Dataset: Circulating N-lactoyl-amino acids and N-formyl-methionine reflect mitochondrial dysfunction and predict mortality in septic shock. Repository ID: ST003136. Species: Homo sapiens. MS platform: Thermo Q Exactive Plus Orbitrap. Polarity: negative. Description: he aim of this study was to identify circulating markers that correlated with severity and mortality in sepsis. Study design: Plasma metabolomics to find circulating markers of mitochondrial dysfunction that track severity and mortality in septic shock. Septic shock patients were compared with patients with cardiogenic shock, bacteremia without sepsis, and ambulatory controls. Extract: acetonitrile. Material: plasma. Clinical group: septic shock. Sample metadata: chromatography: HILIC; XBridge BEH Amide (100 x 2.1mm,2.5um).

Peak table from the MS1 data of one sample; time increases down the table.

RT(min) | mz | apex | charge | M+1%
9.12 | 342.000 | 4.3e5 | - | -
9.12 | 190.036 | 1.8e5 | - | -
9.14 | 190.934 | 9.0e4 | - | -
9.19 | 191.108 | 1.1e5 | - | -
9.19 | 485.936 | 6.1e4 | - | -
9.21 | 155.002 | 9.0e5 | - | -
9.23 | 172.958 | 1.3e6 | - | -
9.29 | 191.032 | 6.2e4 | - | -
9.34 | 112.040 | 6.4e5 | - | -
9.44 | 191.013 | 1.1e5 | - | -
9.51 | 190.933 | 6.7e4 | - | -
9.68 | 190.931 | 5.9e4 | - | -
9.96 | 155.002 | 8.5e5 | - | -
10.03 | 191.107 | 6.1e4 | - | -
10.31 | 155.002 | 8.5e5 | - | -
10.57 | 364.961 | 7.9e4 | - | -
10.64 | 116.929 | 7.2e5 | - | -
10.68 | 191.013 | 5.8e4 | - | -
10.75 | 135.030 | 1.3e5 | - | -
10.81 | 116.929 | 6.0e5 | - | -
10.83 | 112.041 | 4.9e5 | - | -
10.92 | 112.040 | 4.5e5 | - | -
11.25 | 156.991 | 5.3e5 | - | -
11.34 | 223.020 | 1.4e5 | - | -
11.40 | 305.023 | 9.1e4 | - | -
11.40 | 191.013 | 7.1e4 | - | -
11.53 | 155.002 | 8.6e5 | - | -
11.60 | 174.947 | 3.8e5 | - | -
11.64 | 191.029 | 8.1e4 | - | -
11.68 | 234.914 | 8.1e4 | - | -
11.68 | 191.011 | 8.0e4 | 1 | 17
11.88 | 191.012 | 8.0e4 | - | -
12.08 | 155.002 | 8.4e5 | - | -
12.08 | 252.925 | 1.2e5 | - | -
12.21 | 78.959 | 4.2e5 | - | -
12.23 | 191.012 | 8.1e4 | - | -
12.34 | 111.009 | 6.9e5 | - | -
12.36 | 155.002 | 8.0e5 | - | -
12.49 | 135.030 | 9.2e4 | - | -
12.56 | 155.002 | 8.3e5 | - | -
